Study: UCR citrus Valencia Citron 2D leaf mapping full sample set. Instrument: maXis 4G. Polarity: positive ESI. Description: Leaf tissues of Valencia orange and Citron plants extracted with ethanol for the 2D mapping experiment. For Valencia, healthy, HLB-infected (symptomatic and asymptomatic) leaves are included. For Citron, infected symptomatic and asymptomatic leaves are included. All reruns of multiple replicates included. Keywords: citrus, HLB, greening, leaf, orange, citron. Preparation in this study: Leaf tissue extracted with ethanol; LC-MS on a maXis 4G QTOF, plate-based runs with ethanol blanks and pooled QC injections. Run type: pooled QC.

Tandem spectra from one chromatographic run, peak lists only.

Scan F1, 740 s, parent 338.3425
100.076, int 147 / 125.131, int 152 / 130.079, int 113 / 135.116, int 113 / 153.125, int 127 / 170.140, int 103 / 201.059, int 137 / 211.094, int 98 / 226.217, int 78 / 273.937, int 74 / 321.309, int 142 / 322.325, int 54 / 323.185, int 93 / 338.347, int 1000

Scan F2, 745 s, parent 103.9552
92.001, int 1000 / 98.950, int 829

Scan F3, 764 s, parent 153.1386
112.066, int 118 / 121.967, int 535 / 122.969, int 229 / 123.965, int 549 / 131.946, int 94 / 131.961, int 142 / 131.976, int 111 / 133.960, int 128 / 144.982, int 281 / 146.985, int 69 / 151.024, int 104 / 153.138, int 1000

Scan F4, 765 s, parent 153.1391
111.057, int 97 / 121.967, int 318 / 123.963, int 393 / 131.959, int 139 / 144.977, int 120 / 145.985, int 42 / 146.986, int 67 / 153.139, int 1000

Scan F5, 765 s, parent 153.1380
121.967, int 300 / 123.966, int 142 / 124.086, int 48 / 131.959, int 33 / 133.956, int 112 / 144.983, int 168 / 146.982, int 102 / 153.138, int 1000

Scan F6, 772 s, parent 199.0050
133.964, int 54 / 141.974, int 142 / 148.976, int 363 / 157.975, int 79 / 175.983, int 79 / 177.979, int 108 / 181.104, int 58 / 199.002, int 1000

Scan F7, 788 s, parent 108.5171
80.936, int 61 / 87.003, int 52 / 98.013, int 1000 / 98.947, int 118

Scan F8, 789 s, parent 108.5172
80.938, int 46 / 86.005, int 66 / 87.003, int 290 / 87.101, int 57 / 88.002, int 90 / 90.949, int 43 / 95.011, int 75 / 96.009, int 233 / 98.013, int 1000 / 98.955, int 115 / 99.012, int 44 / 105.012, int 77

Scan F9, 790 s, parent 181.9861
88.951, int 73 / 90.949, int 162 / 97.969, int 92 / 111.968, int 109 / 113.964, int 70 / 117.932, int 78 / 117.957, int 73 / 124.048, int 92 / 130.971, int 70 / 135.955, int 73 / 140.960, int 559 / 141.920, int 120 / 141.957, int 869 / 157.970, int 75 / 158.013, int 78 / 158.971, int 1000 / 159.971, int 961 / 177.987, int 84

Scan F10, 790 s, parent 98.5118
80.938, int 55 / 87.004, int 933 / 88.005, int 215 / 90.947, int 65 / 95.006, int 53 / 96.009, int 1000 / 97.009, int 643

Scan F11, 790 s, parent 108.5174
77.998, int 107 / 80.934, int 49 / 86.007, int 143 / 87.003, int 1000 / 88.005, int 46 / 95.010, int 46 / 96.009, int 853 / 97.043, int 51 / 98.014, int 629 / 98.947, int 146 / 105.013, int 79

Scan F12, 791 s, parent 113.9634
81.993, int 32 / 82.992, int 34 / 90.948, int 273 / 91.001, int 375 / 91.999, int 81 / 99.007, int 78 / 99.947, int 25 / 100.004, int 56 / 100.944, int 94 / 101.005, int 77 / 102.010, int 61 / 103.010, int 25 / 103.935, int 40 / 104.005, int 32 / 108.959, int 94 / 110.046, int 28 / 111.015, int 31 / 113.963, int 1000

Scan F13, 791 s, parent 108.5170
77.996, int 79 / 86.006, int 126 / 87.003, int 1000 / 96.008, int 555 / 97.003, int 54 / 98.013, int 296 / 98.951, int 57 / 99.946, int 40

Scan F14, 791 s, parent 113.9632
90.003, int 22 / 90.948, int 262 / 91.001, int 127 / 92.000, int 36 / 99.003, int 20 / 100.006, int 57 / 100.943, int 104 / 101.005, int 19 / 102.008, int 38 / 102.959, int 13 / 103.008, int 48 / 105.943, int 15 / 108.010, int 34 / 108.958, int 34 / 110.014, int 24 / 111.018, int 20 / 112.011, int 14 / 113.963, int 1000

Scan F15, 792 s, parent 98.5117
77.997, int 59 / 86.007, int 96 / 87.003, int 1000 / 88.006, int 55 / 90.947, int 69 / 96.009, int 896 / 97.010, int 105

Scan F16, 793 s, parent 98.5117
86.008, int 60 / 87.004, int 1000 / 88.004, int 76 / 96.009, int 624 / 97.010, int 111

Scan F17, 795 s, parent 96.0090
83.494, int 52 / 83.994, int 169 / 92.501, int 880 / 92.599, int 180 / 92.683, int 56 / 92.998, int 1000 / 93.495, int 157 / 94.001, int 202

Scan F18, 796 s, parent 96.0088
85.006, int 55 / 92.000, int 52 / 92.998, int 1000 / 94.011, int 47

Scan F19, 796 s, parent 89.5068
77.998, int 61 / 86.007, int 47 / 87.004, int 1000

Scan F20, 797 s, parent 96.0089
83.993, int 194 / 86.967, int 62 / 87.003, int 65 / 91.999, int 86 / 92.999, int 1000 / 94.001, int 175

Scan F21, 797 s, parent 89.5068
77.998, int 55 / 87.004, int 1000

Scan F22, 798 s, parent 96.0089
86.006, int 111 / 87.004, int 48 / 90.998, int 43 / 92.999, int 1000 / 96.012, int 116

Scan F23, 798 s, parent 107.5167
80.929, int 163 / 81.991, int 276 / 86.004, int 1000 / 87.006, int 211 / 88.957, int 447 / 95.010, int 431 / 97.952, int 447 / 98.948, int 325

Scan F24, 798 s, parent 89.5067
77.998, int 109 / 86.005, int 70 / 87.004, int 1000

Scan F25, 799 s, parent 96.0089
83.991, int 157 / 91.998, int 94 / 92.998, int 1000 / 94.005, int 110 / 96.007, int 386

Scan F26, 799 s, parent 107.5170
78.003, int 108 / 80.932, int 149 / 84.013, int 116 / 86.006, int 1000 / 87.006, int 161 / 88.933, int 313 / 88.952, int 48 / 89.006, int 76 / 95.006, int 261

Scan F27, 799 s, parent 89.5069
77.998, int 58 / 86.007, int 48 / 87.004, int 1000

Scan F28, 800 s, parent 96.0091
74.986, int 75 / 88.003, int 66 / 92.998, int 1000 / 93.998, int 75

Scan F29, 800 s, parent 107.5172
77.000, int 57 / 86.006, int 1000 / 87.003, int 111 / 90.902, int 68 / 95.012, int 420 / 96.012, int 91 / 97.951, int 82 / 98.941, int 45 / 99.006, int 68 / 104.007, int 77

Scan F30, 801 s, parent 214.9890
110.960, int 132 / 111.981, int 108 / 131.935, int 288 / 132.957, int 244 / 133.023, int 120 / 149.939, int 388 / 149.980, int 188 / 150.972, int 264 / 155.976, int 376 / 172.954, int 320 / 172.993, int 104 / 173.984, int 1000 / 174.955, int 272 / 191.975, int 588 / 191.994, int 908 / 192.978, int 408 / 209.981, int 520 / 212.117, int 112

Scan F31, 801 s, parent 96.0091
84.047, int 115 / 86.008, int 179 / 91.999, int 141 / 92.999, int 1000 / 96.008, int 424

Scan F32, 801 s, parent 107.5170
82.000, int 247 / 86.006, int 1000 / 87.003, int 267 / 88.951, int 333 / 89.934, int 300 / 95.009, int 660 / 96.869, int 113 / 98.013, int 253 / 98.945, int 127 / 99.114, int 113

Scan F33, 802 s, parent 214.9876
111.986, int 135 / 131.973, int 316 / 132.958, int 944 / 142.955, int 205 / 149.942, int 181 / 149.954, int 144 / 150.968, int 707 / 155.976, int 507 / 172.986, int 186 / 173.986, int 1000 / 175.964, int 144 / 183.914, int 144 / 190.994, int 149 / 191.946, int 312 / 191.969, int 926 / 191.995, int 893 / 192.973, int 172 / 209.979, int 632

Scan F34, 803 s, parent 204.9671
113.967, int 96 / 121.964, int 201 / 123.966, int 301 / 140.953, int 213 / 144.955, int 96 / 146.962, int 145 / 154.983, int 120 / 158.967, int 145 / 159.966, int 213 / 162.927, int 149 / 163.924, int 108 / 163.968, int 1000 / 165.966, int 137 / 171.000, int 104 / 176.971, int 92 / 181.977, int 743 / 191.129, int 108 / 194.985, int 104

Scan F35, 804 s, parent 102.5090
79.018, int 539 / 81.993, int 47 / 84.960, int 102 / 88.023, int 1000 / 91.030, int 41 / 97.028, int 455 / 98.031, int 49 / 100.008, int 47 / 100.031, int 113 / 100.047, int 46

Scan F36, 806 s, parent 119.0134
74.947, int 319 / 80.927, int 286 / 86.095, int 198 / 88.026, int 450 / 90.947, int 253 / 96.008, int 275 / 97.017, int 242 / 98.950, int 209 / 107.019, int 638 / 107.951, int 231 / 108.012, int 1000 / 108.935, int 176 / 109.939, int 220 / 112.977, int 758 / 113.961, int 583 / 115.023, int 297 / 117.017, int 748

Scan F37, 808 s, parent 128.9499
86.018, int 53 / 87.002, int 91 / 88.969, int 65 / 89.939, int 65 / 100.080, int 68 / 108.035, int 79 / 109.029, int 85 / 110.020, int 91 / 111.967, int 94 / 115.943, int 115 / 117.021, int 85 / 117.966, int 56 / 118.033, int 141 / 118.938, int 141 / 123.012, int 62 / 123.060, int 62 / 125.007, int 74 / 128.951, int 1000

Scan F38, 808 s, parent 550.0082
115.958, int 177 / 133.970, int 341 / 151.008, int 89 / 274.893, int 82 / 310.067, int 95 / 336.840, int 85 / 344.851, int 89 / 415.750, int 89 / 433.947, int 98 / 479.423, int 89 / 495.198, int 89 / 499.207, int 92 / 501.814, int 89 / 526.995, int 1000 / 527.498, int 184 / 528.962, int 98 / 536.002, int 89 / 538.497, int 89

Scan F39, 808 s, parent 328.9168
141.956, int 142 / 159.968, int 135 / 190.873, int 145 / 205.900, int 135 / 208.886, int 230 / 213.901, int 181 / 224.899, int 156 / 226.893, int 603 / 232.866, int 152 / 236.875, int 177 / 237.974, int 117 / 238.892, int 135 / 246.859, int 184 / 264.873, int 567 / 279.911, int 121 / 282.847, int 163 / 282.885, int 1000 / 305.897, int 131

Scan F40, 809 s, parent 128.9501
88.955, int 76 / 88.969, int 73 / 90.951, int 138 / 92.945, int 95 / 101.929, int 70 / 102.014, int 76 / 105.013, int 73 / 106.967, int 61 / 111.969, int 80 / 113.975, int 101 / 114.049, int 98 / 117.012, int 110 / 118.939, int 104 / 118.957, int 70 / 119.952, int 80 / 120.961, int 61 / 127.016, int 73 / 128.949, int 1000

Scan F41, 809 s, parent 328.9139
150.956, int 59 / 190.872, int 119 / 200.877, int 75 / 208.878, int 107 / 209.889, int 99 / 218.873, int 182 / 226.891, int 178 / 232.866, int 71 / 255.908, int 99 / 262.874, int 101 / 264.872, int 299 / 277.892, int 85 / 280.886, int 146 / 280.928, int 111 / 282.814, int 77 / 282.885, int 1000 / 304.893, int 67 / 305.892, int 147

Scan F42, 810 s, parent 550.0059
95.084, int 111 / 110.954, int 76 / 115.958, int 280 / 132.971, int 87 / 133.969, int 227 / 155.017, int 93 / 156.891, int 108 / 292.796, int 76 / 336.799, int 85 / 367.840, int 79 / 401.181, int 96 / 454.289, int 79 / 503.811, int 85 / 526.993, int 1000 / 527.242, int 90 / 527.492, int 143 / 530.895, int 85 / 538.505, int 131

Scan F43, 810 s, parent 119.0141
80.938, int 253 / 88.951, int 308 / 90.903, int 253 / 90.947, int 264 / 96.011, int 253 / 107.020, int 517 / 108.009, int 242 / 111.966, int 275 / 112.967, int 231 / 113.963, int 461 / 114.968, int 143 / 116.026, int 527 / 117.015, int 1000 / 119.015, int 571

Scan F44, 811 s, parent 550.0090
115.960, int 260 / 133.965, int 186 / 151.979, int 152 / 189.950, int 134 / 200.961, int 126 / 330.816, int 115 / 336.689, int 108 / 347.931, int 115 / 509.255, int 112 / 515.496, int 119 / 524.512, int 126 / 525.996, int 216 / 526.992, int 1000 / 527.495, int 543 / 527.980, int 108 / 531.534, int 134 / 538.486, int 123 / 540.730, int 115

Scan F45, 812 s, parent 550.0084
95.013, int 64 / 115.958, int 264 / 123.951, int 60 / 133.972, int 165 / 214.926, int 62 / 226.908, int 81 / 247.937, int 99 / 254.902, int 60 / 277.059, int 62 / 336.801, int 74 / 386.274, int 62 / 424.842, int 66 / 485.828, int 79 / 490.764, int 60 / 518.952, int 66 / 526.992, int 1000 / 527.498, int 205 / 545.960, int 83

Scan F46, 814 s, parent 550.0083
115.959, int 320 / 128.889, int 100 / 205.072, int 107 / 208.891, int 135 / 212.913, int 100 / 247.934, int 160 / 321.919, int 110 / 446.260, int 103 / 470.962, int 121 / 471.990, int 103 / 475.221, int 103 / 486.440, int 121 / 509.665, int 114 / 515.232, int 121 / 525.998, int 100 / 526.508, int 139 / 526.991, int 1000 / 527.496, int 552

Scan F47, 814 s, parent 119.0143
74.952, int 165 / 85.005, int 347 / 88.984, int 231 / 90.905, int 215 / 94.953, int 223 / 96.008, int 926 / 99.015, int 190 / 105.015, int 190 / 106.034, int 231 / 107.015, int 637 / 108.012, int 926 / 108.945, int 207 / 113.962, int 1000 / 114.975, int 140 / 117.013, int 471 / 119.014, int 637

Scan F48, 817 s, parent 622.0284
93.068, int 91 / 221.945, int 107 / 243.947, int 123 / 247.938, int 91 / 268.965, int 148 / 278.814, int 97 / 287.949, int 101 / 322.797, int 110 / 411.111, int 113 / 413.979, int 192 / 458.727, int 88 / 477.970, int 94 / 523.103, int 113 / 540.002, int 302 / 552.717, int 94 / 582.917, int 110 / 583.558, int 91 / 622.031, int 1000

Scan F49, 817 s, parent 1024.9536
153.148, int 190 / 266.918, int 145 / 311.928, int 145 / 519.677, int 140 / 597.985, int 172 / 665.965, int 136 / 677.975, int 195 / 777.467, int 158 / 827.501, int 140 / 902.004, int 149 / 918.191, int 136 / 964.092, int 145 / 977.506, int 145 / 1001.942, int 1000 / 1002.942, int 172 / 1003.865, int 145 / 1003.941, int 335 / 1024.947, int 991

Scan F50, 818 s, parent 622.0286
80.055, int 51 / 123.990, int 45 / 206.984, int 72 / 245.946, int 69 / 267.944, int 58 / 351.952, int 59 / 393.969, int 44 / 411.822, int 45 / 451.834, int 65 / 461.239, int 61 / 477.184, int 53 / 479.717, int 45 / 489.128, int 53 / 540.019, int 132 / 547.398, int 50 / 558.017, int 79 / 562.174, int 56 / 622.032, int 1000

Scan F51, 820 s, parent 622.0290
91.061, int 53 / 170.967, int 59 / 204.974, int 74 / 245.940, int 66 / 248.922, int 96 / 268.922, int 63 / 311.945, int 52 / 331.954, int 112 / 436.224, int 66 / 455.985, int 79 / 475.997, int 83 / 476.977, int 76 / 477.987, int 63 / 540.008, int 197 / 556.366, int 61 / 558.016, int 127 / 560.741, int 64 / 622.029, int 1000

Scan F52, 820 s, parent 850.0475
177.948, int 72 / 208.041, int 65 / 243.891, int 74 / 245.941, int 115 / 289.971, int 72 / 391.728, int 72 / 411.946, int 91 / 461.016, int 79 / 492.819, int 62 / 506.653, int 62 / 566.047, int 89 / 671.530, int 65 / 675.984, int 70 / 746.580, int 70 / 808.000, int 1000 / 809.003, int 156 / 809.060, int 84 / 850.049, int 221

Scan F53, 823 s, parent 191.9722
105.961, int 165 / 107.959, int 131 / 123.962, int 195 / 131.950, int 67 / 132.957, int 201 / 133.968, int 76 / 144.974, int 82 / 149.954, int 567 / 150.942, int 128 / 151.947, int 259 / 151.975, int 82 / 159.966, int 79 / 164.033, int 104 / 167.963, int 1000 / 169.959, int 342 / 173.985, int 79 / 177.865, int 119 / 185.970, int 152

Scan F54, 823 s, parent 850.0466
179.012, int 105 / 245.932, int 121 / 247.930, int 156 / 248.932, int 99 / 254.973, int 112 / 319.919, int 105 / 445.730, int 112 / 563.964, int 131 / 603.654, int 99 / 629.099, int 102 / 655.972, int 125 / 662.551, int 93 / 674.604, int 99 / 695.986, int 160 / 808.006, int 1000 / 808.999, int 160 / 847.283, int 105 / 850.052, int 131

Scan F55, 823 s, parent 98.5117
77.999, int 50 / 87.005, int 1000 / 90.948, int 85 / 96.008, int 681

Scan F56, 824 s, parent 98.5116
87.004, int 1000 / 90.949, int 44 / 95.009, int 46 / 96.009, int 847

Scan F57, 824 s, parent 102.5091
79.013, int 164 / 88.022, int 1000 / 97.027, int 275 / 99.027, int 96

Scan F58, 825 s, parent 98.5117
86.005, int 52 / 87.003, int 1000 / 96.009, int 854

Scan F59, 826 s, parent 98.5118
77.999, int 221 / 82.997, int 44 / 87.004, int 1000 / 87.093, int 64 / 88.002, int 48 / 90.011, int 73 / 90.948, int 57 / 95.011, int 118 / 96.009, int 960 / 97.011, int 121

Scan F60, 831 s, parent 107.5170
86.006, int 1000 / 87.004, int 67 / 95.013, int 67 / 96.006, int 72

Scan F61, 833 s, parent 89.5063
77.997, int 65 / 86.008, int 43 / 87.004, int 1000

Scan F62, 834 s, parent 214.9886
112.952, int 80 / 131.972, int 115 / 132.958, int 544 / 149.955, int 89 / 150.967, int 204 / 167.973, int 136 / 172.975, int 204 / 173.958, int 358 / 173.982, int 180 / 190.986, int 213 / 191.970, int 618 / 191.997, int 192 / 192.975, int 219 / 199.009, int 127 / 201.925, int 89 / 209.985, int 1000 / 210.983, int 112 / 211.041, int 107

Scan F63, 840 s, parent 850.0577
152.995, int 73 / 246.927, int 92 / 261.058, int 66 / 283.837, int 85 / 296.940, int 78 / 303.950, int 71 / 319.936, int 149 / 337.977, int 62 / 442.988, int 66 / 469.968, int 60 / 481.175, int 62 / 531.344, int 71 / 675.976, int 94 / 693.985, int 69 / 711.613, int 76 / 790.951, int 73 / 808.003, int 1000 / 809.015, int 178

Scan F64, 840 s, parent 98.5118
77.998, int 409 / 82.994, int 89 / 87.005, int 687 / 88.003, int 249 / 90.005, int 75 / 95.015, int 192 / 96.009, int 1000

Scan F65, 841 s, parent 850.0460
153.001, int 102 / 183.952, int 95 / 185.951, int 126 / 232.923, int 126 / 245.935, int 95 / 248.920, int 170 / 254.958, int 88 / 319.936, int 224 / 543.953, int 109 / 563.931, int 99 / 564.968, int 95 / 583.981, int 88 / 629.567, int 99 / 694.003, int 133 / 716.539, int 139 / 807.999, int 1000 / 809.003, int 248 / 810.010, int 99

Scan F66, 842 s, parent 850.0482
247.942, int 58 / 299.941, int 62 / 465.361, int 56 / 493.576, int 54 / 531.744, int 54 / 533.173, int 54 / 642.593, int 66 / 659.326, int 56 / 664.825, int 54 / 675.979, int 89 / 677.946, int 58 / 694.004, int 87 / 738.122, int 52 / 808.002, int 1000 / 809.004, int 118 / 809.034, int 91 / 811.733, int 56 / 850.053, int 375

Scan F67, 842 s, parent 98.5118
77.998, int 102 / 86.006, int 54 / 87.004, int 1000 / 95.012, int 57 / 96.010, int 457

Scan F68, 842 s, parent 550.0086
133.968, int 305 / 154.998, int 85 / 157.993, int 98 / 247.932, int 128 / 291.326, int 94 / 361.801, int 113 / 395.481, int 82 / 412.420, int 107 / 429.783, int 85 / 450.480, int 94 / 470.987, int 223 / 473.265, int 128 / 526.994, int 1000 / 527.510, int 381 / 528.003, int 104 / 531.959, int 82 / 537.006, int 162 / 538.499, int 159

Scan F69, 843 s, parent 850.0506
232.927, int 92 / 243.940, int 76 / 245.937, int 152 / 249.894, int 101 / 299.957, int 79 / 421.666, int 76 / 431.946, int 92 / 496.178, int 95 / 549.415, int 82 / 611.779, int 85 / 648.577, int 92 / 678.943, int 82 / 765.098, int 92 / 808.005, int 1000 / 808.967, int 291 / 809.018, int 266 / 809.077, int 114 / 850.048, int 294

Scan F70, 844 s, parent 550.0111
90.950, int 123 / 115.960, int 201 / 133.971, int 155 / 247.007, int 91 / 259.068, int 86 / 321.930, int 184 / 336.798, int 96 / 375.994, int 80 / 396.840, int 78 / 411.965, int 78 / 441.990, int 72 / 525.423, int 83 / 526.991, int 1000 / 527.488, int 270 / 527.983, int 144 / 529.002, int 80 / 536.980, int 86 / 538.504, int 160

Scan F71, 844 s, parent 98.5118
77.998, int 85 / 86.954, int 103 / 87.005, int 857 / 88.024, int 100 / 88.951, int 75 / 90.107, int 93 / 90.950, int 50 / 95.011, int 221 / 96.008, int 1000 / 96.096, int 46

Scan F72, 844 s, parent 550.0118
115.960, int 158 / 131.969, int 178 / 202.960, int 113 / 227.952, int 117 / 331.992, int 134 / 337.105, int 105 / 406.268, int 162 / 487.328, int 150 / 491.751, int 121 / 514.990, int 162 / 523.955, int 117 / 526.993, int 1000 / 527.503, int 206 / 527.993, int 219 / 528.261, int 162 / 528.991, int 109 / 529.484, int 162 / 536.997, int 263

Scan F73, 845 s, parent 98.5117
77.998, int 125 / 87.004, int 1000 / 88.003, int 100 / 90.947, int 205 / 96.008, int 933 / 97.010, int 47

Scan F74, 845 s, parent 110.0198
77.999, int 114 / 86.006, int 91 / 87.004, int 1000 / 95.012, int 91 / 96.009, int 497 / 99.013, int 146
